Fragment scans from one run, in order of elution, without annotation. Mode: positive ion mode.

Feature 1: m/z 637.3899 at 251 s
<peaks>
- 89.0578(100)
- 102.0657(30)
- 124.0787(32)
- 133.0838(96)
- 166.0885(26)
- 177.1099(98)
- 188.1019(22)
- 199.1279(46)
- 221.1363(43)
- 635.3605(83)
</peaks>

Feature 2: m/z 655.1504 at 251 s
<peaks>
- 89.0581(78)
- 102.0660(21)
- 124.0792(27)
- 133.0843(100)
- 146.0925(22)
- 155.0980(31)
- 177.1112(82)
- 199.1237(26)
- 221.1379(39)
- 265.1636(16)
</peaks>

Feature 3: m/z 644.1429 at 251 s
<peaks>
- 80.0536(22)
- 89.0581(88)
- 102.0661(33)
- 124.0801(28)
- 133.0846(100)
- 146.0925(26)
- 155.0985(22)
- 177.1111(79)
- 221.1370(47)
- 243.1511(21)
</peaks>

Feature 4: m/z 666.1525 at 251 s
<peaks>
- 87.0420(17)
- 89.0581(91)
- 102.0660(28)
- 124.0793(26)
- 133.0843(100)
- 146.0924(21)
- 155.0968(25)
- 177.1108(66)
- 199.1240(20)
- 221.1377(39)
</peaks>

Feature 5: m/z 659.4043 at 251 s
<peaks>
- 87.0422(16)
- 89.0580(91)
- 102.0659(28)
- 124.0797(33)
- 133.0842(100)
- 146.0919(27)
- 155.0970(22)
- 166.0887(17)
- 177.1106(54)
- 221.1364(31)
</peaks>

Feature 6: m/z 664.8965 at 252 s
<peaks>
- 87.0425(18)
- 89.0578(90)
- 102.0655(20)
- 124.0793(28)
- 133.0841(100)
- 146.0925(20)
- 155.0981(25)
- 177.1108(67)
- 199.1247(22)
- 221.1369(35)
</peaks>

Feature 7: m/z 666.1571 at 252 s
<peaks>
- 89.0579(77)
- 102.0660(21)
- 124.0794(31)
- 133.0846(100)
- 146.0928(26)
- 155.0980(31)
- 177.1106(76)
- 199.1251(29)
- 221.1374(41)
- 265.1642(18)
</peaks>

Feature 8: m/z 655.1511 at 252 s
<peaks>
- 87.0426(17)
- 89.0577(76)
- 102.0656(24)
- 124.0787(23)
- 133.0841(100)
- 146.0928(20)
- 155.0985(25)
- 177.1106(71)
- 199.1237(21)
- 221.1382(33)
</peaks>

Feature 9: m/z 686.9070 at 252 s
<peaks>
- 89.0578(88)
- 102.0658(20)
- 124.0793(32)
- 133.0844(100)
- 144.0753(21)
- 146.0923(20)
- 155.0971(22)
- 177.1106(72)
- 199.1260(17)
- 221.1379(33)
</peaks>

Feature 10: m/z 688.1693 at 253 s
<peaks>
- 89.0579(86)
- 102.0659(23)
- 124.0790(29)
- 133.0843(100)
- 146.0922(22)
- 155.0974(29)
- 177.1109(87)
- 199.1235(33)
- 221.1372(46)
- 265.1637(20)
</peaks>

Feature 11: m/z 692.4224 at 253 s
<peaks>
- 87.0420(17)
- 89.0578(88)
- 102.0662(26)
- 124.0787(25)
- 133.0839(100)
- 146.0929(17)
- 155.0979(14)
- 177.1106(46)
- 199.1248(22)
- 221.1367(28)
</peaks>

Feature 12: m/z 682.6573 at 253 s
<peaks>
- 87.0416(18)
- 89.0581(90)
- 102.0668(18)
- 124.0792(19)
- 133.0842(100)
- 177.1110(58)
- 188.1023(17)
- 199.1269(22)
- 221.1370(34)
- 679.3870(19)
</peaks>

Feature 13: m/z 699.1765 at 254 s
<peaks>
- 89.0580(71)
- 124.0793(26)
- 133.0839(100)
- 146.0928(25)
- 155.0978(30)
- 177.1109(78)
- 199.1250(31)
- 221.1371(43)
- 243.1505(26)
- 265.1646(21)
</peaks>

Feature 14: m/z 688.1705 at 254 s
<peaks>
- 87.0421(18)
- 89.0582(86)
- 102.0659(31)
- 124.0787(28)
- 133.0844(100)
- 146.0923(20)
- 155.0970(20)
- 177.1103(68)
- 199.1244(27)
- 221.1384(27)
</peaks>

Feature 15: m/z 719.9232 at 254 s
<peaks>
- 87.0421(18)
- 89.0580(73)
- 102.0664(18)
- 124.0789(24)
- 133.0846(100)
- 146.0924(16)
- 168.1056(16)
- 177.1109(70)
- 199.1262(24)
- 221.1372(29)
</peaks>

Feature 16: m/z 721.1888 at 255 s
<peaks>
- 89.0579(76)
- 124.0791(23)
- 133.0841(100)
- 146.0923(21)
- 155.0979(25)
- 177.1109(80)
- 199.1252(28)
- 221.1372(46)
- 243.1507(19)
- 265.1636(23)
</peaks>

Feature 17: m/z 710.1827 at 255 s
<peaks>
- 87.0422(20)
- 89.0580(82)
- 102.0661(21)
- 124.0788(25)
- 133.0839(100)
- 146.0931(23)
- 155.0979(27)
- 177.1109(68)
- 199.1248(23)
- 221.1374(37)
</peaks>

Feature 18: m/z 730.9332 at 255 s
<peaks>
- 87.0425(19)
- 89.0578(94)
- 102.0662(16)
- 124.0795(24)
- 133.0843(100)
- 146.0926(20)
- 155.0978(20)
- 177.1108(67)
- 221.1366(33)
- 243.1511(15)
</peaks>

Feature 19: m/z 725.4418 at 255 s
<peaks>
- 87.0426(21)
- 89.0581(83)
- 102.0663(21)
- 124.0793(25)
- 133.0844(100)
- 144.0754(18)
- 155.0971(18)
- 177.1105(58)
- 199.1254(21)
- 221.1373(28)
</peaks>

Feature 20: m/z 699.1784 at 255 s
<peaks>
- 87.0425(20)
- 89.0578(100)
- 124.0795(42)
- 133.0842(93)
- 146.0922(24)
- 155.0981(26)
- 177.1106(76)
- 199.1244(26)
- 221.1366(41)
- 265.1644(22)
</peaks>

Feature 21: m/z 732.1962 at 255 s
<peaks>
- 87.0423(21)
- 89.0579(70)
- 124.0792(25)
- 133.0843(100)
- 155.0980(22)
- 177.1105(76)
- 199.1245(30)
- 221.1370(48)
- 243.1501(25)
- 265.1642(25)
</peaks>

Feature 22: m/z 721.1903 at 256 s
<peaks>
- 87.0426(20)
- 89.0579(77)
- 102.0664(22)
- 124.0794(30)
- 133.0844(100)
- 146.0927(22)
- 155.0973(25)
- 177.1105(62)
- 199.1252(24)
- 221.1377(38)
</peaks>

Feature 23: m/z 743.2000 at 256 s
<peaks>
- 87.0424(19)
- 89.0580(84)
- 102.0663(19)
- 124.0789(29)
- 133.0842(100)
- 146.0931(18)
- 177.1109(66)
- 199.1240(21)
- 221.1377(37)
- 265.1628(19)
</peaks>

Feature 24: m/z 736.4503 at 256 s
<peaks>
- 87.0422(15)
- 89.0579(77)
- 102.0662(19)
- 124.0790(25)
- 133.0842(100)
- 146.0916(16)
- 177.1110(62)
- 199.1246(14)
- 221.1378(29)
- 265.1639(14)
</peaks>

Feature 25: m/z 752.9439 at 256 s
<peaks>
- 87.0426(19)
- 89.0580(80)
- 124.0792(28)
- 133.0843(100)
- 146.0922(16)
- 177.1110(59)
- 199.1239(18)
- 221.1375(32)
- 243.1504(16)
- 265.1632(19)
</peaks>

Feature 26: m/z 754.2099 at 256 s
<peaks>
- 89.0581(74)
- 124.0795(21)
- 133.0845(100)
- 146.0928(22)
- 155.0983(20)
- 177.1111(80)
- 199.1244(31)
- 221.1376(48)
- 243.1504(27)
- 265.1645(28)
</peaks>

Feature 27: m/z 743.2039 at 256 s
<peaks>
- 89.0581(89)
- 124.0797(25)
- 133.0845(100)
- 146.0927(28)
- 155.0983(22)
- 177.1111(70)
- 199.1242(23)
- 221.1368(36)
- 243.1510(22)
- 265.1630(22)
</peaks>

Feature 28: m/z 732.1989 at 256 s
<peaks>
- 87.0422(28)
- 89.0581(90)
- 102.0661(20)
- 124.0791(26)
- 133.0844(100)
- 177.1111(71)
- 199.1244(33)
- 221.1363(34)
- 243.1505(19)
- 265.1644(21)
</peaks>

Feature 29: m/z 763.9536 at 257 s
<peaks>
- 87.0425(20)
- 89.0581(81)
- 102.0666(16)
- 124.0796(29)
- 133.0844(100)
- 177.1111(61)
- 199.1247(17)
- 221.1382(36)
- 243.1510(17)
- 265.1645(17)
</peaks>

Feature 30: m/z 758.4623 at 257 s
<peaks>
- 87.0425(24)
- 89.0581(99)
- 102.0664(14)
- 124.0799(26)
- 133.0844(100)
- 146.0926(19)
- 155.0977(14)
- 177.1113(68)
- 221.1374(32)
- 265.1637(14)
</peaks>

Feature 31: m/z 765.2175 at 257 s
<peaks>
- 87.0425(19)
- 89.0581(70)
- 124.0793(25)
- 133.0846(100)
- 155.0977(20)
- 177.1113(73)
- 199.1250(32)
- 221.1376(42)
- 243.1513(23)
- 265.1641(23)
</peaks>

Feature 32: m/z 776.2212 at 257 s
<peaks>
- 87.0424(23)
- 89.0583(82)
- 102.0660(14)
- 124.0798(19)
- 133.0843(100)
- 177.1108(68)
- 199.1249(19)
- 221.1371(34)
- 243.1504(19)
- 265.1629(17)
</peaks>

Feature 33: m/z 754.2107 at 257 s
<peaks>
- 89.0580(80)
- 102.0664(20)
- 124.0799(24)
- 133.0844(100)
- 146.0933(18)
- 177.1115(69)
- 199.1249(24)
- 221.1378(33)
- 243.1518(22)
- 265.1634(16)
</peaks>

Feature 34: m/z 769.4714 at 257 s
<peaks>
- 87.0421(17)
- 89.0582(95)
- 102.0669(19)
- 124.0796(24)
- 133.0846(100)
- 146.0927(18)
- 155.0972(17)
- 177.1111(57)
- 221.1374(25)
- 265.1642(15)
</peaks>

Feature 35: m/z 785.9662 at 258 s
<peaks>
- 87.0422(18)
- 89.0579(75)
- 102.0663(18)
- 124.0797(19)
- 133.0844(100)
- 155.0980(17)
- 177.1105(61)
- 199.1240(17)
- 221.1369(31)
- 243.1503(17)
</peaks>

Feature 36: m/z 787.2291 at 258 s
<peaks>
- 89.0577(67)
- 124.0793(23)
- 133.0842(100)
- 146.0928(18)
- 155.0979(21)
- 177.1107(82)
- 199.1243(30)
- 221.1368(49)
- 243.1505(26)
- 265.1643(23)
</peaks>

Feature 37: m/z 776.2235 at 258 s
<peaks>
- 89.0582(90)
- 102.0664(24)
- 124.0795(34)
- 133.0846(100)
- 155.0991(23)
- 177.1113(65)
- 199.1247(21)
- 221.1378(41)
- 243.1511(19)
- 265.1647(20)
</peaks>

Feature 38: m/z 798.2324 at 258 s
<peaks>
- 87.0426(19)
- 89.0582(85)
- 102.0658(16)
- 124.0788(24)
- 133.0845(100)
- 146.0924(18)
- 177.1108(61)
- 199.1241(18)
- 221.1371(33)
- 265.1640(22)
</peaks>

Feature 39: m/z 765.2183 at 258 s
<peaks>
- 87.0421(24)
- 89.0581(95)
- 124.0789(27)
- 133.0842(100)
- 146.0928(23)
- 177.1104(63)
- 199.1242(22)
- 221.1378(35)
- 243.1507(20)
- 265.1631(25)
</peaks>

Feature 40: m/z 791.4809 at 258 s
<peaks>
- 87.0422(21)
- 89.0579(83)
- 102.0656(15)
- 117.0894(17)
- 124.0796(22)
- 133.0845(100)
- 146.0923(21)
- 177.1111(58)
- 221.1378(29)
- 243.1504(17)
</peaks>

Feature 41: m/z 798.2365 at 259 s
<peaks>
- 87.0422(19)
- 89.0581(74)
- 124.0794(26)
- 133.0844(100)
- 155.0981(22)
- 177.1109(78)
- 199.1246(28)
- 221.1376(45)
- 243.1507(26)
- 265.1642(28)
</peaks>

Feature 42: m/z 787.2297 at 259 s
<peaks>
- 87.0419(20)
- 89.0583(76)
- 102.0661(23)
- 124.0800(31)
- 133.0847(100)
- 146.0926(15)
- 177.1106(50)
- 199.1253(15)
- 221.1374(40)
- 265.1650(23)
</peaks>

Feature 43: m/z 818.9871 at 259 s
<peaks>
- 87.0426(22)
- 89.0580(75)
- 102.0660(14)
- 124.0794(21)
- 133.0846(100)
- 155.0978(16)
- 177.1107(65)
- 199.1250(15)
- 221.1375(38)
- 265.1629(17)
</peaks>

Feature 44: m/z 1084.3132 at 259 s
<peaks>
- 89.0581(46)
- 124.0806(16)
- 133.0837(100)
- 144.0752(24)
- 166.0885(23)
- 177.1114(60)
- 1081.0105(18)
- 1082.3225(48)
- 1082.6610(55)
- 1084.3125(89)
</peaks>

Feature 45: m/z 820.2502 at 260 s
<peaks>
- 89.0582(78)
- 117.0891(19)
- 124.0788(26)
- 133.0843(100)
- 155.0979(23)
- 177.1107(76)
- 199.1244(25)
- 221.1373(49)
- 243.1507(25)
- 265.1635(26)
</peaks>

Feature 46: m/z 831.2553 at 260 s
<peaks>
- 87.0420(24)
- 89.0580(81)
- 102.0660(16)
- 117.0894(16)
- 124.0795(23)
- 133.0843(100)
- 177.1109(60)
- 199.1252(16)
- 221.1375(34)
- 265.1638(19)
</peaks>

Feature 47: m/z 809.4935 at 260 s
<peaks>
- 87.0421(17)
- 89.0578(67)
- 102.0662(17)
- 124.0795(24)
- 133.0842(100)
- 146.0928(17)
- 177.1109(53)
- 199.1258(20)
- 221.1372(32)
- 265.1646(18)
</peaks>

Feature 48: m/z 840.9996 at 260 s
<peaks>
- 87.0421(16)
- 89.0582(79)
- 117.0895(15)
- 124.0790(24)
- 133.0845(100)
- 146.0920(15)
- 177.1107(57)
- 221.1368(35)
- 243.1520(16)
- 265.1641(19)
</peaks>

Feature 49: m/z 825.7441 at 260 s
<peaks>
- 87.0420(19)
- 89.0584(100)
- 102.0660(15)
- 117.0885(16)
- 124.0792(27)
- 133.0843(97)
- 146.0926(22)
- 177.1109(63)
- 221.1374(28)
- 265.1631(17)
</peaks>

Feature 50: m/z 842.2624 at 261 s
<peaks>
- 89.0580(64)
- 124.0792(20)
- 133.0842(100)
- 146.0927(17)
- 155.0979(18)
- 177.1109(73)
- 199.1246(25)
- 221.1368(46)
- 243.1512(23)
- 265.1641(27)
</peaks>

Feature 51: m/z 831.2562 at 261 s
<peaks>
- 87.0422(26)
- 89.0581(80)
- 102.0667(16)
- 124.0797(29)
- 133.0843(100)
- 177.1099(63)
- 199.1239(22)
- 221.1373(34)
- 243.1513(19)
- 265.1637(28)
</peaks>

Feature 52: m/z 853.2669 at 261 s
<peaks>
- 87.0426(19)
- 89.0580(82)
- 117.0887(15)
- 124.0793(22)
- 133.0844(100)
- 146.0929(16)
- 177.1108(57)
- 221.1373(32)
- 243.1510(16)
- 265.1635(20)
</peaks>

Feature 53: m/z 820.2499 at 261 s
<peaks>
- 87.0424(17)
- 89.0582(66)
- 102.0657(18)
- 124.0799(21)
- 133.0839(100)
- 146.0921(16)
- 177.1110(55)
- 221.1367(35)
- 243.1506(27)
- 265.1633(21)
</peaks>

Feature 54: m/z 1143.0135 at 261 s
<peaks>
- 89.0582(55)
- 133.0837(100)
- 144.0750(21)
- 166.0891(19)
- 177.1109(58)
- 188.1014(15)
- 221.1366(20)
- 1141.0253(37)
- 1141.3652(50)
- 1143.0171(64)
</peaks>

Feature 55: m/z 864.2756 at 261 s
<peaks>
- 87.0425(21)
- 89.0580(62)
- 124.0794(19)
- 133.0845(100)
- 146.0923(14)
- 177.1112(66)
- 199.1250(23)
- 221.1372(40)
- 243.1507(19)
- 265.1639(24)
</peaks>

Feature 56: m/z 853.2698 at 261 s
<peaks>
- 87.0424(22)
- 89.0582(91)
- 102.0657(16)
- 124.0793(25)
- 133.0840(100)
- 177.1109(64)
- 199.1251(16)
- 221.1378(36)
- 243.1514(17)
- 265.1637(22)
</peaks>

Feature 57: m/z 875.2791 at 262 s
<peaks>
- 87.0418(20)
- 89.0579(77)
- 102.0662(15)
- 117.0891(14)
- 124.0792(21)
- 133.0844(100)
- 177.1106(64)
- 221.1374(33)
- 243.1499(15)
- 265.1633(20)
</peaks>

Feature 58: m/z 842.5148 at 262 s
<peaks>
- 87.0424(20)
- 89.0580(72)
- 102.0662(16)
- 117.0891(14)
- 124.0804(30)
- 133.0847(100)
- 168.1061(15)
- 177.1111(57)
- 221.1365(30)
- 265.1639(19)
</peaks>

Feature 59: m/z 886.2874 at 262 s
<peaks>
- 87.0428(18)
- 89.0580(64)
- 124.0788(17)
- 133.0845(100)
- 155.0982(14)
- 177.1106(72)
- 199.1245(22)
- 221.1376(44)
- 243.1510(25)
- 265.1638(23)
</peaks>

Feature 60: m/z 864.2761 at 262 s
<peaks>
- 87.0422(21)
- 89.0580(90)
- 124.0792(25)
- 133.0844(100)
- 146.0930(21)
- 177.1111(61)
- 199.1239(15)
- 221.1373(37)
- 243.1517(21)
- 265.1642(31)
</peaks>

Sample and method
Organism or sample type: Homo sapiens
Acquired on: maXis impact HD
Material: stool (fecal swab)
Extract: 90% ethanol-water
Method: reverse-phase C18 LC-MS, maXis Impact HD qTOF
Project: American Gut Phase 1 - Metabolomics
Repository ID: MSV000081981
